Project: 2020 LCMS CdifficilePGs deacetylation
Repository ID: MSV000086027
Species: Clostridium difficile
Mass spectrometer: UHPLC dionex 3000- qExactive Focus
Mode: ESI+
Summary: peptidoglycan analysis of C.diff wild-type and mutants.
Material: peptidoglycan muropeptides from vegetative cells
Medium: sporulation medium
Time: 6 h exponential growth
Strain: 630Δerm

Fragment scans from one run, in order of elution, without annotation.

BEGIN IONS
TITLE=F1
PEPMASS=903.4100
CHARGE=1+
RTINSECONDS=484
173.0921 93
174.0954 24
199.1080 17
262.1396 100
263.1427 50
264.1444 34
302.1348 92
303.1339 36
304.1355 33
331.1510 18
349.1600 24
350.1623 20
373.1718 21
374.1748 19
391.1817 68
392.1849 43
393.1876 41
724.3297 30
739.3337 18
741.3464 34
742.3417 65
743.3450 17
END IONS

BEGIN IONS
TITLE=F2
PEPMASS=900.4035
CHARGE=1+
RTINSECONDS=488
173.0920 86
174.0957 22
260.1125 16
262.1397 100
263.1430 44
278.1237 14
302.1345 77
303.1326 36
331.1508 20
332.1530 15
349.1598 28
350.1635 19
373.1715 24
374.1733 14
391.1818 73
392.1860 47
462.2186 15
722.3250 32
723.3297 13
739.3326 17
740.3373 72
741.3422 26
END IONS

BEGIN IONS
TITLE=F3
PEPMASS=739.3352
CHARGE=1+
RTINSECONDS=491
128.0704 9
173.0920 94
174.0957 10
188.0915 12
199.1078 8
232.1176 11
239.1022 14
244.1290 10
260.1126 17
262.1395 100
263.1431 14
278.1233 16
302.1344 71
303.1594 25
331.1496 27
349.1604 32
373.1718 25
391.1820 41
392.1843 10
462.2189 13
721.3273 8
739.3346 10
END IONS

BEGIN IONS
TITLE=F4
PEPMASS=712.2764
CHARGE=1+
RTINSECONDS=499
65.9925 3
126.0549 52
127.0586 7
138.0548 68
139.0583 17
144.0654 17
162.0761 27
163.0802 6
168.0652 58
169.0688 21
180.0876 5
186.0760 66
187.0799 27
269.1122 4
276.1078 100
277.1112 66
278.1123 17
400.9550 4
438.1754 4
485.8228 4
END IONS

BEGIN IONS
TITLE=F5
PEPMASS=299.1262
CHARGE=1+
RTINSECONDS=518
57.0706 3
114.9618 3
130.9385 54
132.9344 6
153.0129 10
187.0011 100
188.0045 6
188.9964 13
243.0638 3
END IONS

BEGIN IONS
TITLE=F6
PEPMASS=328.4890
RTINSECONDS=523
72.0452 2
84.0448 1
98.9846 100
126.0551 4
138.0547 6
144.0657 1
162.0760 1
168.0664 2
174.9922 24
175.1185 1
176.9891 13
252.9976 1
312.8866 5
END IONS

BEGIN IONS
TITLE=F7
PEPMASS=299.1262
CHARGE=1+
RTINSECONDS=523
57.0706 7
83.0859 1
89.0601 2
111.1170 1
114.9613 2
130.9385 51
132.9343 6
133.0857 1
153.0132 9
187.0010 100
188.0035 7
188.9964 14
243.0630 5
END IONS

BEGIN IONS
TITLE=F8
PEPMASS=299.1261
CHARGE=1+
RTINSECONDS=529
57.0706 7
91.0579 2
130.9386 49
132.9342 6
153.0130 9
185.9057 2
187.0011 100
188.0040 10
188.9967 14
215.2168 1
243.0634 3
END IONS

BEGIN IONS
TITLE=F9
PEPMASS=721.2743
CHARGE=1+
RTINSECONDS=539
58.0206 1
105.0270 2
126.0377 2
148.8497 2
345.7861 2
389.1542 2
420.0240 2
453.3206 2
518.1967 10
519.1982 2
592.2302 10
593.2359 3
663.1723 2
721.2743 100
END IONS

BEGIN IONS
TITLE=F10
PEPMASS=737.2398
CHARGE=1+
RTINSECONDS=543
173.0925 12
192.2051 7
224.0374 7
262.1404 16
302.1349 27
391.1833 13
405.1166 34
423.1288 28
465.1381 10
516.1486 31
534.1610 100
535.1642 34
575.1417 8
608.1939 9
737.2422 53
END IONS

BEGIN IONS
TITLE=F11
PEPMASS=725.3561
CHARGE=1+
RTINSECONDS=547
173.0919 100
174.0954 28
230.1504 7
232.1178 6
239.1020 8
240.1071 6
248.1603 62
249.1644 28
260.1128 6
278.1236 15
302.1347 61
303.1339 33
304.1583 8
331.1495 8
332.1526 19
349.1605 21
350.1634 19
373.1700 7
374.1739 16
377.2022 9
378.2049 18
708.3436 15
END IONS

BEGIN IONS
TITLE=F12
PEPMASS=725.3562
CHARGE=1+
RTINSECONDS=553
173.0920 100
174.0957 29
188.0917 7
230.1498 14
239.1028 10
248.1602 54
249.1638 27
260.1118 9
278.1220 8
302.1346 54
303.1331 33
304.1577 11
331.1497 17
332.1537 14
349.1602 19
350.1632 16
373.1715 13
374.1736 15
377.2037 13
378.2054 14
633.2802 7
708.3498 13
END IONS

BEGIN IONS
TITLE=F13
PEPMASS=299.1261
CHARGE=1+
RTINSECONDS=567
57.0706 7
68.9410 1
75.9826 1
75.9936 2
114.9616 2
130.9385 53
132.9346 3
153.0138 10
187.0010 100
188.0032 8
188.9971 13
243.0640 3
END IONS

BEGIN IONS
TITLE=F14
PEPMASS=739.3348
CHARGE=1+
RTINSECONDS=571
128.0704 9
173.0920 92
174.0957 9
188.0917 11
232.1177 11
239.1024 15
244.1289 10
260.1126 17
262.1395 100
263.1428 17
278.1228 16
302.1343 73
303.1537 23
328.1501 9
331.1496 26
349.1601 34
350.1637 9
373.1716 23
391.1818 42
392.1852 12
462.2194 10
739.3344 9
END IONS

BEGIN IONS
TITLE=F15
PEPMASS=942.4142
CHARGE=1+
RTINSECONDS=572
128.0703 7
173.0920 67
239.1025 10
244.1289 8
260.1128 12
262.1396 100
263.1433 14
278.1229 9
302.1345 79
303.1540 14
331.1498 23
349.1601 33
350.1639 8
373.1713 29
391.1820 67
392.1857 19
462.2194 19
632.2758 10
721.3248 23
722.3290 12
739.3345 40
740.3393 24
END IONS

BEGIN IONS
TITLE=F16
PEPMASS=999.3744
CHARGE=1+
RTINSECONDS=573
244.0805 3
318.1166 5
351.1147 1
411.1404 5
449.1748 8
501.1698 30
502.1714 8
521.1953 100
522.1982 30
523.2000 6
632.2250 1
704.2479 41
705.2521 17
706.2521 4
796.2875 1
927.3535 7
928.3604 5
999.3749 49
END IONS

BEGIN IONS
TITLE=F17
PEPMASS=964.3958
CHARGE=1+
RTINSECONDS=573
546.2276 3
574.2239 2
592.2323 8
593.2362 3
675.2700 5
676.2733 3
703.2634 12
704.2662 5
721.2734 2
761.3166 12
762.3187 6
763.3154 2
875.3535 2
876.3472 1
893.3538 3
894.3588 2
919.3782 1
920.3778 1
946.3865 2
947.3777 3
948.3817 1
964.3964 100
END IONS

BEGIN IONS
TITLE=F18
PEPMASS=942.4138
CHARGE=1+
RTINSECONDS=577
173.0920 85
239.1024 13
244.1283 8
260.1126 15
262.1394 100
263.1429 14
278.1222 12
302.1344 90
303.1362 9
303.1546 16
328.1509 10
331.1494 27
349.1603 34
350.1615 9
373.1714 30
391.1818 70
392.1845 15
462.2194 20
721.3234 26
722.3268 12
739.3353 49
740.3384 22
END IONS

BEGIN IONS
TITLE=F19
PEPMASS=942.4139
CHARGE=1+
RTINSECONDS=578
173.0919 83
174.0954 21
262.1395 100
263.1431 45
302.1344 80
303.1328 35
331.1501 23
332.1523 16
349.1603 29
350.1628 19
373.1711 23
374.1741 21
391.1819 55
392.1854 42
462.2182 16
463.2216 14
633.2808 12
722.3257 27
723.3294 12
739.3344 17
740.3383 55
741.3401 22
END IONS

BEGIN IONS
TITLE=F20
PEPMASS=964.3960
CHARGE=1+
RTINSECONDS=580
391.1819 16
469.1543 15
546.2258 16
547.2325 15
558.1995 28
575.2276 15
592.2304 37
593.2357 56
594.2353 18
675.2678 24
676.2726 44
703.2642 44
704.2675 100
705.2707 30
761.3163 31
762.3201 100
763.3167 51
876.3489 21
894.3625 33
920.3767 14
947.3884 20
948.3860 25
END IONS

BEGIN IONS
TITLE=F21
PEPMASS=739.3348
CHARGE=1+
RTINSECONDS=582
128.0703 8
173.0921 89
174.0959 9
188.0916 13
199.1080 8
232.1179 13
239.1017 11
244.1289 10
260.1123 17
262.1394 100
263.1426 16
278.1234 18
302.1345 74
303.1598 22
328.1493 9
331.1500 26
349.1604 39
373.1715 26
391.1817 44
392.1861 11
462.2198 12
739.3316 8
END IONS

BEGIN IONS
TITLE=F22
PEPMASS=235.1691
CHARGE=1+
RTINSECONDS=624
57.0706 3
109.1015 1
136.9311 3
154.9416 7
172.9524 6
175.1489 1
177.9579 2
179.1068 6
183.9120 1
190.1582 1
190.9625 1
193.9301 2
195.9685 6
211.9408 1
213.9224 10
217.1954 1
235.1691 100
END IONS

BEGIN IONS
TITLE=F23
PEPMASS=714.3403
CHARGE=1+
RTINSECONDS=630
52.0457 4
55.8954 4
75.0264 5
76.0764 7
80.0705 5
138.0551 7
147.9647 5
169.8413 5
187.1069 7
205.1182 100
206.1215 11
258.1456 8
260.1139 8
276.1554 28
278.1231 11
303.1551 12
331.1498 22
349.1602 37
409.2375 5
535.2600 19
536.2622 7
END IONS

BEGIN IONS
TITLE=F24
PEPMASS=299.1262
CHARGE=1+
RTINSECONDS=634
57.0706 8
89.0601 2
114.9615 2
130.9386 49
132.9346 5
153.0131 9
187.0011 100
188.0033 8
188.9966 12
243.0639 5
283.1740 1
END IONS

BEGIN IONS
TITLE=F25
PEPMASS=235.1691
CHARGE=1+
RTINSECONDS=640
57.0706 3
109.1012 1
136.9312 3
154.9415 6
172.9520 6
177.9579 3
179.1066 6
183.9122 1
190.1583 1
190.9631 1
193.1224 1
193.9309 1
195.9682 7
201.9202 1
211.9405 1
212.9653 1
213.9225 12
213.9780 1
217.1950 2
218.0817 1
235.1691 100
END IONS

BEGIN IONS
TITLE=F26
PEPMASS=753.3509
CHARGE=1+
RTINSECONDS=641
128.0705 11
173.0920 95
188.0919 9
213.1232 10
232.1180 10
239.1028 11
258.1449 12
260.1120 18
276.1553 100
277.1600 15
278.1229 15
302.1343 75
303.1534 26
331.1499 26
342.1667 10
349.1603 29
350.1640 7
373.1711 19
405.1980 38
406.2015 11
476.2344 8
753.3456 7
END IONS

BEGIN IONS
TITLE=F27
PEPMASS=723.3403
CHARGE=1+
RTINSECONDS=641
126.0550 16
138.0548 14
162.0764 4
168.0648 4
173.0920 100
174.0962 10
186.0756 4
230.1495 4
239.1021 16
248.1602 43
249.1641 5
301.1387 10
302.1345 86
303.1363 21
329.1332 4
377.2031 15
427.1823 4
445.1929 21
502.2499 17
503.2556 4
520.2604 40
521.2614 13
END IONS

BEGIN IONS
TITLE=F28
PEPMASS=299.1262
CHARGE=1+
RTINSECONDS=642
57.0706 9
68.9442 1
98.8556 1
130.9386 51
132.9345 3
153.0134 7
187.0011 100
188.0042 7
188.9969 14
243.0635 3
END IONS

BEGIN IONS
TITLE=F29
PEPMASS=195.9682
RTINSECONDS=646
72.0813 3
89.0601 4
90.0633 3
122.0602 4
126.0551 7
136.9309 34
137.0347 10
140.0704 17
150.0547 10
150.0911 3
152.0705 10
154.9416 85
168.0649 24
168.1024 4
172.9522 100
174.9846 14
177.9575 4
178.0864 4
178.1236 3
179.9904 9
190.9629 21
195.9686 11
END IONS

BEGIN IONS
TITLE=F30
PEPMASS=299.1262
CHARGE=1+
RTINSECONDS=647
57.0707 7
83.0860 1
89.0600 2
91.0579 2
114.9617 2
130.9385 49
132.9343 6
133.0860 1
153.0134 10
187.0011 100
188.0036 8
188.9964 12
243.0638 5
END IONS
